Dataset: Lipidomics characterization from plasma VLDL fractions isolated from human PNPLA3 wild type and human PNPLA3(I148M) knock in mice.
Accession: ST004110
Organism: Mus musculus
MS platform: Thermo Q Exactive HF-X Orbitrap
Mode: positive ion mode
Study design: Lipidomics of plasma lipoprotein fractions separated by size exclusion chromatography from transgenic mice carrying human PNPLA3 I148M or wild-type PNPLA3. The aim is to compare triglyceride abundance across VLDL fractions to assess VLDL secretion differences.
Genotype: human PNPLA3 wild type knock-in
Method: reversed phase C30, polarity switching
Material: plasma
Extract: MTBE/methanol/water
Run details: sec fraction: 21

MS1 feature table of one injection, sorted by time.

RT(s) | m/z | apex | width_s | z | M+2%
1040 | 223.070 | 1.2e5 | 18 | - | -
1041 | 270.156 | 1.1e5 | 24 | - | -
1041 | 267.193 | 1.1e5 | 18 | - | -
1042 | 228.117 | 1.1e5 | 22 | - | -
1043 | 784.667 | 1.8e5 | 4 | - | -
1043 | 390.298 | 1.2e5 | 12 | - | -
1043 | 251.125 | 1.1e5 | 18 | - | -
1044 | 589.604 | 1.2e5 | 41 | - | -
1044 | 748.522 | 1.2e5 | 28 | - | -
1044 | 360.324 | 1.1e5 | 11 | - | -
1045 | 256.087 | 1.2e5 | 11 | - | -
1045 | 337.161 | 1.1e5 | 13 | - | -
1046 | 456.420 | 2.3e5 | 11 | - | -
1046 | 429.319 | 1.4e5 | 63 | - | -
1046 | 211.144 | 1.2e5 | 11 | - | -
1046 | 487.361 | 1.1e5 | 10 | - | -
1048 | 668.618 | 1.3e5 | 12 | - | -
1048 | 266.148 | 1.3e5 | 36 | - | -
1050 | 744.674 | 1.6e5 | 35 | - | -
1050 | 703.540 | 1.3e5 | 67 | - | -
1050 | 215.176 | 1.2e5 | 115 | - | -
1050 | 272.186 | 1.2e5 | 12 | - | -
1050 | 364.306 | 1.2e5 | 18 | - | -
1050 | 760.580 | 1.2e5 | 12 | - | -
1050 | 392.288 | 1.1e5 | 12 | - | -
1051 | 615.581 | 2.8e5 | 6 | 1 | -
1051 | 331.209 | 1.5e5 | 47 | - | -
1051 | 224.150 | 1.5e5 | 309 | - | -
1051 | 378.321 | 1.5e5 | 20 | - | -
1051 | 321.264 | 1.4e5 | 60 | - | -
1051 | 265.133 | 1.2e5 | 17 | - | -
1051 | 228.146 | 1.2e5 | 35 | - | -
1051 | 557.446 | 1.1e5 | 13 | - | -
1052 | 593.598 | 3.3e5 | 7 | 1 | -
1052 | 716.552 | 1.3e5 | 24 | - | -
1053 | 248.124 | 1.7e5 | 146 | - | -
1053 | 271.176 | 1.7e5 | 19 | - | -
1053 | 432.281 | 1.6e5 | 208 | - | -
1053 | 497.425 | 1.6e5 | 38 | - | -
1053 | 390.298 | 1.5e5 | 29 | - | -
1053 | 210.085 | 1.1e5 | 10 | - | -
1053 | 771.612 | 3.4e5 | 12 | 1 | -
1053 | 503.494 | 1.5e5 | 136 | - | -
1053 | 343.246 | 1.4e5 | 33 | - | -
1053 | 267.193 | 1.2e5 | 8 | - | -
1053 | 340.332 | 1.2e5 | 33 | - | -
1054 | 766.656 | 4.7e5 | 11 | 1 | -
1054 | 283.188 | 1.7e5 | 275 | - | -
1054 | 255.145 | 1.6e5 | 135 | - | -
1054 | 241.070 | 1.5e5 | 31 | - | -
1054 | 277.202 | 1.4e5 | 14 | - | -
1054 | 1000.903 | 1.4e5 | 18 | - | -
1054 | 409.255 | 1.3e5 | 49 | - | -
1054 | 341.157 | 1.3e5 | 12 | - | -
1054 | 413.324 | 1.2e5 | 27 | - | -
1054 | 240.108 | 1.1e5 | 11 | - | -
1055 | 792.672 | 1.6e5 | 10 | - | -
1055 | 740.579 | 1.4e5 | 23 | - | -
1055 | 522.508 | 1.4e5 | 25 | - | -
1055 | 689.644 | 1.3e5 | 21 | - | -
1055 | 496.385 | 1.3e5 | 27 | - | -
1055 | 212.176 | 1.2e5 | 11 | - | -
1055 | 506.513 | 1.1e5 | 10 | - | -
1056 | 797.628 | 1.3e5 | 7 | - | -
1056 | 360.324 | 1.2e5 | 24 | - | -
1056 | 510.403 | 1.1e5 | 6 | - | -
1057 | 577.568 | 2.7e5 | 159 | - | -
1057 | 211.093 | 1.4e5 | 15 | - | -
1058 | 665.600 | 1.4e5 | 28 | - | -
1058 | 311.145 | 1.2e5 | 38 | - | -
1058 | 1033.305 | 1.1e5 | 4 | - | -
1059 | 209.165 | 1.5e5 | 183 | - | -
1059 | 240.153 | 1.4e5 | 29 | - | -
1059 | 414.270 | 1.4e5 | 75 | - | -
1059 | 201.123 | 1.2e5 | 10 | - | -
1059 | 337.138 | 1.1e5 | 12 | - | -
1060 | 919.881 | 1.5e5 | 5 | - | -
1060 | 339.214 | 1.3e5 | 12 | - | -
1060 | 224.867 | 1.2e5 | 19 | - | -
1060 | 381.340 | 1.1e5 | 9 | - | -
1060 | 407.335 | 1.1e5 | 16 | - | -
1061 | 956.876 | 1.8e5 | 5 | - | -
1061 | 229.105 | 1.4e5 | 47 | - | -
1061 | 267.144 | 1.3e5 | 12 | - | -
1061 | 748.521 | 1.2e5 | 12 | - | -
1061 | 341.112 | 1.2e5 | 6 | - | -
1062 | 920.884 | 1.5e5 | 5 | - | -
1062 | 432.238 | 1.3e5 | 10 | - | -
1062 | 1071.940 | 1.2e5 | 34 | - | -
1063 | 261.196 | 1.1e5 | 25 | - | -
1063 | 364.305 | 1.1e5 | 6 | - | -
1063 | 506.513 | 1.1e5 | 5 | - | -
1064 | 366.139 | 1.5e5 | 31 | - | -
1064 | 337.161 | 1.2e5 | 12 | - | -
1064 | 275.147 | 1.1e5 | 12 | - | -
1065 | 747.524 | 1.7e5 | 34 | - | -
1065 | 987.846 | 1.5e5 | 6 | - | -
1065 | 203.150 | 1.2e5 | 27 | - | -
1065 | 243.019 | 1.2e5 | 12 | - | -
1065 | 218.108 | 1.1e5 | 7 | - | -
1066 | 282.192 | 1.1e5 | 7 | - | -
1066 | 267.193 | 1.1e5 | 18 | - | -
1066 | 256.087 | 1.1e5 | 20 | - | -
1066 | 241.070 | 1.1e5 | 22 | - | -
1067 | 676.603 | 3.8e5 | 7 | 1 | -
1067 | 271.177 | 1.6e5 | 10 | - | -
1067 | 497.425 | 1.2e5 | 12 | - | -
1067 | 343.246 | 1.2e5 | 7 | - | -
1067 | 223.070 | 1.1e5 | 16 | - | -
1068 | 965.865 | 1.5e5 | 8 | 1 | -
1068 | 740.579 | 1.3e5 | 13 | - | -
1068 | 315.123 | 1.3e5 | 32 | - | -
1068 | 216.146 | 1.3e5 | 12 | - | -
1068 | 309.167 | 1.2e5 | 13 | - | -
1068 | 217.120 | 1.2e5 | 9 | - | -
1068 | 245.161 | 1.2e5 | 20 | - | -
1068 | 266.148 | 1.1e5 | 5 | - | -
1069 | 339.250 | 1.0e5 | 13 | - | -
1069 | 506.513 | 1.1e5 | 6 | - | -
1070 | 619.596 | 1.5e5 | 14 | - | -
1070 | 220.935 | 1.2e5 | 17 | - | -
1070 | 341.230 | 1.2e5 | 46 | - | -
1070 | 240.153 | 1.2e5 | 5 | - | -
1070 | 703.539 | 1.1e5 | 7 | - | -
1070 | 269.136 | 1.1e5 | 7 | - | -
1071 | 563.534 | 3.8e5 | 80 | - | -
1071 | 341.112 | 1.2e5 | 9 | - | -
1071 | 281.160 | 1.2e5 | 38 | - | -
1072 | 341.266 | 3.9e5 | 341 | - | -
1072 | 513.420 | 1.7e5 | 73 | - | -
1072 | 293.209 | 1.6e5 | 205 | - | -
1072 | 369.350 | 1.4e5 | 15 | - | -
1072 | 274.202 | 1.3e5 | 6 | - | -
1072 | 365.192 | 1.1e5 | 27 | - | -
1073 | 649.661 | 1.4e5 | 10 | - | -
1073 | 689.644 | 1.3e5 | 12 | - | -
1073 | 341.157 | 1.3e5 | 23 | - | -
1073 | 353.230 | 1.1e5 | 8 | - | -
1075 | 257.136 | 1.7e5 | 213 | - | -
1076 | 323.219 | 1.3e5 | 8 | - | -
1077 | 265.132 | 1.4e5 | 14 | - | -
1077 | 270.156 | 1.2e5 | 6 | - | -
1077 | 1055.945 | 4.4e5 | 7 | 1 | 25
1077 | 1052.948 | 1.9e5 | 4 | - | -
1077 | 261.242 | 1.6e5 | 56 | - | -
1077 | 243.019 | 1.5e5 | 11 | - | -
1077 | 293.172 | 1.5e5 | 62 | - | -
1077 | 262.113 | 1.2e5 | 41 | - | -
1077 | 251.223 | 1.1e5 | 38 | - | -
1077 | 601.472 | 1.1e5 | 8 | - | -
1077 | 210.099 | 1.1e5 | 11 | - | -
1078 | 744.593 | 1.7e5 | 4 | - | -
1078 | 1026.935 | 1.6e5 | 5 | - | -
1078 | 381.150 | 1.5e5 | 53 | - | -
1078 | 757.694 | 1.3e5 | 29 | - | -
1078 | 1011.918 | 1.3e5 | 4 | - | -
1078 | 321.204 | 1.2e5 | 8 | - | -
1078 | 224.866 | 1.1e5 | 18 | - | -
1079 | 277.202 | 1.5e5 | 17 | - | -
1079 | 279.158 | 1.2e5 | 12 | - | -
1080 | 648.629 | 3.7e5 | 6 | 1 | -
1080 | 564.536 | 1.6e5 | 46 | - | -
1081 | 278.160 | 1.2e5 | 39 | - | -
1084 | 353.230 | 1.1e5 | 6 | - | -
1085 | 557.446 | 1.3e5 | 20 | - | -
1085 | 341.112 | 1.1e5 | 9 | - | -
1085 | 496.385 | 1.4e5 | 75 | - | -
1085 | 283.187 | 1.4e5 | 28 | - | -
1085 | 246.120 | 1.3e5 | 10 | - | -
1085 | 275.147 | 1.2e5 | 10 | - | -
1085 | 392.288 | 1.2e5 | 17 | - | -
1086 | 221.101 | 1.7e5 | 62 | - | -
1086 | 747.524 | 1.4e5 | 14 | - | -
1086 | 274.201 | 1.2e5 | 26 | - | -
1086 | 211.144 | 1.2e5 | 35 | - | -
1086 | 282.118 | 1.2e5 | 33 | - | -
1087 | 243.156 | 2.5e5 | 370 | - | -
1087 | 381.340 | 1.4e5 | 23 | - | -
1087 | 281.234 | 1.3e5 | 21 | - | -
1087 | 360.324 | 1.3e5 | 11 | - | -
1087 | 271.177 | 1.3e5 | 15 | - | -
1087 | 497.425 | 1.2e5 | 5 | - | -
1087 | 240.190 | 1.2e5 | 35 | - | -
1088 | 217.120 | 1.2e5 | 7 | - | -
1089 | 297.203 | 1.6e5 | 16 | - | -
1089 | 245.172 | 1.3e5 | 30 | - | -
1089 | 770.690 | 1.2e5 | 31 | - | -
1089 | 267.193 | 1.2e5 | 18 | - | -
1089 | 218.108 | 1.1e5 | 15 | - | -
1090 | 719.646 | 3.8e5 | 8 | 1 | -
1090 | 309.131 | 1.5e5 | 295 | - | -
1090 | 740.579 | 1.2e5 | 8 | - | -
1091 | 714.688 | 2.7e5 | 6 | 1 | -
1091 | 313.162 | 1.7e5 | 203 | - | -
1091 | 215.176 | 1.4e5 | 63 | - | -
1092 | 533.541 | 4.0e5 | 122 | - | -
1092 | 622.614 | 2.8e5 | 4 | - | -
1092 | 311.145 | 1.4e5 | 21 | - | -
1092 | 235.118 | 1.2e5 | 18 | - | -
1092 | 751.633 | 1.2e5 | 14 | - | -
1092 | 210.085 | 1.1e5 | 11 | - | -
1092 | 281.172 | 1.5e5 | 102 | - | -
1092 | 302.234 | 1.4e5 | 9 | - | -
1092 | 668.618 | 1.3e5 | 10 | - | -
1092 | 235.191 | 1.1e5 | 24 | - | -
1094 | 364.306 | 1.6e5 | 32 | - | -
1095 | 266.148 | 1.5e5 | 31 | - | -
1095 | 222.135 | 1.2e5 | 16 | - | -
1095 | 557.446 | 1.1e5 | 13 | - | -
1095 | 224.865 | 1.1e5 | 4 | - | -
1096 | 279.158 | 1.2e5 | 6 | - | -
1096 | 270.156 | 1.1e5 | 26 | - | -
1097 | 378.321 | 1.4e5 | 21 | - | -
1097 | 209.165 | 1.3e5 | 44 | - | -
1097 | 409.198 | 1.2e5 | 11 | - | -
1097 | 432.238 | 1.2e5 | 26 | - | -
1097 | 392.288 | 1.2e5 | 30 | - | -
1097 | 261.196 | 1.2e5 | 7 | - | -
1097 | 337.138 | 1.1e5 | 8 | - | -
1098 | 679.635 | 1.5e5 | 122 | - | -
1098 | 251.125 | 1.2e5 | 10 | - | -
1098 | 801.495 | 1.2e5 | 10 | - | -
1099 | 335.219 | 1.5e5 | 152 | - | -
1099 | 534.544 | 1.7e5 | 141 | - | -
1099 | 333.240 | 1.3e5 | 20 | - | -
1099 | 265.132 | 1.1e5 | 17 | - | -
1100 | 443.334 | 3.0e5 | 375 | - | -
1100 | 425.287 | 2.2e5 | 400 | - | -
1100 | 258.156 | 1.5e5 | 17 | - | -
1100 | 390.298 | 1.4e5 | 19 | - | -
1100 | 321.240 | 1.1e5 | 11 | - | -
1100 | 279.144 | 1.1e5 | 12 | - | -
1100 | 243.182 | 1.1e5 | 7 | - | -
1101 | 325.162 | 2.6e5 | 371 | - | -
1101 | 286.238 | 1.4e5 | 37 | - | -
1101 | 369.350 | 1.1e5 | 4 | - | -
1102 | 224.865 | 1.3e5 | 9 | - | -
1102 | 248.187 | 1.2e5 | 64 | - | -
1102 | 251.223 | 1.2e5 | 26 | - | -
1102 | 245.136 | 1.2e5 | 8 | - | -
1102 | 341.112 | 1.1e5 | 15 | - | -
1102 | 301.126 | 1.1e5 | 8 | - | -
1103 | 297.167 | 1.7e5 | 260 | - | -
1103 | 365.192 | 1.4e5 | 15 | - | -
1103 | 744.674 | 1.4e5 | 16 | - | -
1104 | 229.105 | 1.4e5 | 86 | - | -
1104 | 360.324 | 1.4e5 | 13 | - | -
1104 | 321.264 | 1.4e5 | 11 | - | -
1104 | 228.146 | 1.2e5 | 12 | - | -
1104 | 349.235 | 1.2e5 | 17 | - | -
1104 | 564.536 | 1.1e5 | 21 | - | -
1104 | 339.250 | 1.1e5 | 9 | - | -
1104 | 541.451 | 1.1e5 | 8 | - | -
1105 | 665.600 | 1.6e5 | 52 | - | -
1105 | 223.070 | 1.2e5 | 12 | - | -
1105 | 266.223 | 1.1e5 | 8 | - | -
1105 | 269.211 | 1.1e5 | 6 | - | -
1105 | 366.140 | 1.1e5 | 11 | - | -
1106 | 210.180 | 1.9e5 | 220 | - | -
1106 | 340.332 | 1.6e5 | 75 | - | -
1106 | 262.113 | 1.5e5 | 8 | - | -
1106 | 770.690 | 1.3e5 | 11 | - | -
1106 | 759.674 | 1.2e5 | 16 | - | -
1106 | 267.193 | 1.1e5 | 6 | - | -
1106 | 617.635 | 1.1e5 | 5 | - | -
1106 | 337.138 | 1.1e5 | 11 | - | -
1107 | 378.321 | 1.7e5 | 7 | - | -
1107 | 263.187 | 1.4e5 | 86 | - | -
1107 | 211.093 | 1.3e5 | 18 | - | -
1107 | 271.176 | 1.2e5 | 16 | - | -
1107 | 341.230 | 1.1e5 | 13 | - | -
1107 | 257.114 | 1.1e5 | 14 | - | -
1108 | 295.224 | 1.5e5 | 86 | - | -
1108 | 341.157 | 1.1e5 | 12 | - | -
1108 | 409.372 | 1.1e5 | 10 | - | -
1109 | 1026.932 | 2.6e5 | 7 | 1 | -
1109 | 294.228 | 1.4e5 | 13 | - | -
1110 | 1011.919 | 2.5e5 | 7 | 1 | -
1110 | 1052.947 | 2.3e5 | 6 | - | -
1110 | 212.176 | 1.4e5 | 22 | - | -
1110 | 419.315 | 1.1e5 | 8 | - | -
1110 | 790.590 | 1.1e5 | 12 | - | -
1111 | 219.145 | 2.6e5 | 347 | - | -
1111 | 637.625 | 1.5e5 | 69 | - | -
1111 | 430.364 | 1.4e5 | 15 | - | -
1111 | 689.643 | 1.3e5 | 6 | - | -
1111 | 251.125 | 1.2e5 | 7 | - | -
1112 | 230.124 | 3.5e5 | 434 | - | -
1112 | 202.144 | 1.5e5 | 104 | - | -
1112 | 211.169 | 1.4e5 | 14 | - | -
1113 | 243.019 | 1.3e5 | 19 | - | -
1113 | 278.160 | 1.2e5 | 14 | - | -
1113 | 668.619 | 1.1e5 | 16 | - | -
1114 | 323.219 | 1.7e5 | 108 | - | -
1114 | 413.324 | 1.3e5 | 55 | - | -
1114 | 272.186 | 1.2e5 | 59 | - | -
1114 | 353.230 | 1.2e5 | 26 | - | -
1114 | 757.693 | 1.1e5 | 8 | - | -
1114 | 278.269 | 1.1e5 | 7 | - | -
1114 | 748.522 | 1.3e5 | 14 | - | -
1114 | 497.425 | 1.2e5 | 53 | - | -
1114 | 483.272 | 1.2e5 | 11 | - | -
1114 | 305.157 | 1.1e5 | 20 | - | -
1115 | 224.863 | 1.2e5 | 14 | - | -
1116 | 294.939 | 1.8e5 | 116 | - | -
1116 | 216.146 | 1.4e5 | 22 | - | -
1116 | 258.156 | 1.4e5 | 27 | - | -
1116 | 335.978 | 1.1e5 | 4 | - | -
1116 | 271.176 | 1.1e5 | 5 | - | -
1117 | 279.144 | 1.1e5 | 19 | - | -
1118 | 341.112 | 1.6e5 | 11 | - | -
1118 | 706.594 | 1.1e5 | 8 | - | -
1119 | 364.305 | 1.4e5 | 7 | - | -
1121 | 1017.895 | 1.6e5 | 4 | - | -
1121 | 636.630 | 1.4e5 | 4 | - | -
1121 | 338.108 | 1.3e5 | 10 | - | -
1121 | 224.150 | 1.5e5 | 25 | - | -
1121 | 476.307 | 1.2e5 | 11 | - | -
1121 | 311.145 | 1.2e5 | 9 | - | -
1121 | 240.108 | 1.1e5 | 7 | - | -
1121 | 1071.940 | 1.0e5 | 7 | - | -
1122 | 265.132 | 1.4e5 | 15 | - | -
1122 | 212.176 | 1.3e5 | 12 | - | -
1122 | 341.230 | 1.1e5 | 14 | - | -
1122 | 218.108 | 1.1e5 | 14 | - | -
1122 | 245.161 | 1.1e5 | 6 | - | -
1122 | 251.223 | 1.1e5 | 5 | - | -
1123 | 252.181 | 1.9e5 | 148 | - | -
1123 | 323.183 | 1.9e5 | 208 | - | -
1123 | 288.922 | 1.6e5 | 65 | - | -
1123 | 228.146 | 1.4e5 | 19 | - | -
1123 | 373.183 | 1.4e5 | 30 | - | -
1123 | 365.192 | 1.3e5 | 27 | - | -
1124 | 378.321 | 1.3e5 | 16 | - | -
1125 | 210.085 | 1.5e5 | 10 | - | -
1125 | 211.144 | 1.2e5 | 10 | - | -
1126 | 337.160 | 1.3e5 | 31 | - | -
1126 | 692.615 | 1.2e5 | 27 | - | -
1127 | 204.124 | 1.4e5 | 15 | - | -
1127 | 406.293 | 1.3e5 | 38 | - | -
1127 | 201.123 | 1.1e5 | 4 | - | -
1128 | 327.202 | 1.4e5 | 6 | - | -
1128 | 381.341 | 1.4e5 | 40 | - | -
1128 | 241.070 | 1.3e5 | 60 | - | -
1128 | 240.108 | 1.2e5 | 26 | - | -
1128 | 592.568 | 1.1e5 | 14 | - | -
1129 | 617.635 | 1.1e5 | 10 | - | -
1129 | 413.324 | 1.1e5 | 9 | - | -
1130 | 605.600 | 2.2e5 | 130 | 1 | -
1130 | 277.069 | 2.0e5 | 368 | - | -
1130 | 309.131 | 1.7e5 | 34 | - | -
1130 | 341.157 | 1.5e5 | 43 | - | -
1130 | 278.160 | 1.1e5 | 12 | - | -
1130 | 266.223 | 1.1e5 | 7 | - | -
1130 | 328.254 | 4.7e5 | 346 | - | -
1130 | 311.256 | 2.1e5 | 271 | - | -
1130 | 207.149 | 1.5e5 | 116 | - | -
1130 | 751.633 | 1.4e5 | 35 | - | -
1130 | 785.688 | 1.3e5 | 10 | - | -
1130 | 281.234 | 1.3e5 | 21 | - | -
1130 | 343.246 | 1.3e5 | 29 | - | -
1130 | 646.593 | 1.3e5 | 5 | - | -
1130 | 557.446 | 1.2e5 | 6 | - | -
1130 | 659.514 | 1.2e5 | 24 | - | -
1130 | 281.160 | 1.2e5 | 21 | - | -
1130 | 228.117 | 1.1e5 | 12 | - | -
1130 | 293.197 | 1.1e5 | 7 | - | -
1131 | 415.303 | 3.1e5 | 225 | - | -
1131 | 283.224 | 3.1e5 | 236 | - | -
1131 | 385.293 | 2.2e5 | 167 | - | -
1131 | 243.019 | 1.2e5 | 12 | - | -
1131 | 364.306 | 1.1e5 | 10 | - | -
1131 | 267.193 | 1.1e5 | 12 | - | -
1131 | 335.978 | 1.1e5 | 15 | - | -
1132 | 240.190 | 1.3e5 | 13 | - | -
1132 | 223.070 | 1.2e5 | 10 | - | -
1132 | 211.144 | 1.1e5 | 4 | - | -
1133 | 665.599 | 1.7e5 | 32 | - | -
1133 | 341.112 | 1.3e5 | 20 | - | -
1134 | 226.952 | 3.0e5 | 294 | - | -
1134 | 265.004 | 1.6e5 | 282 | - | -
1134 | 343.154 | 1.3e5 | 19 | - | -
1135 | 725.688 | 1.6e5 | 11 | - | -
1135 | 339.214 | 1.5e5 | 32 | - | -
1135 | 203.150 | 1.4e5 | 18 | - | -
1135 | 235.192 | 1.4e5 | 24 | - | -
1135 | 373.183 | 1.4e5 | 11 | - | -
1135 | 392.288 | 1.3e5 | 25 | - | -
1135 | 476.307 | 1.2e5 | 16 | - | -
1135 | 321.204 | 1.1e5 | 15 | - | -
1135 | 601.472 | 1.1e5 | 6 | - | -
1137 | 814.716 | 1.4e5 | 17 | - | -
1137 | 761.672 | 1.3e5 | 21 | - | -
1137 | 251.223 | 1.2e5 | 7 | - | -
1138 | 283.187 | 1.6e5 | 59 | - | -
1138 | 270.156 | 1.2e5 | 10 | - | -
1138 | 647.627 | 1.1e5 | 11 | - | -
1138 | 281.234 | 1.1e5 | 13 | - | -
1138 | 297.192 | 1.1e5 | 15 | - | -
1139 | 531.526 | 1.3e5 | 22 | - | -
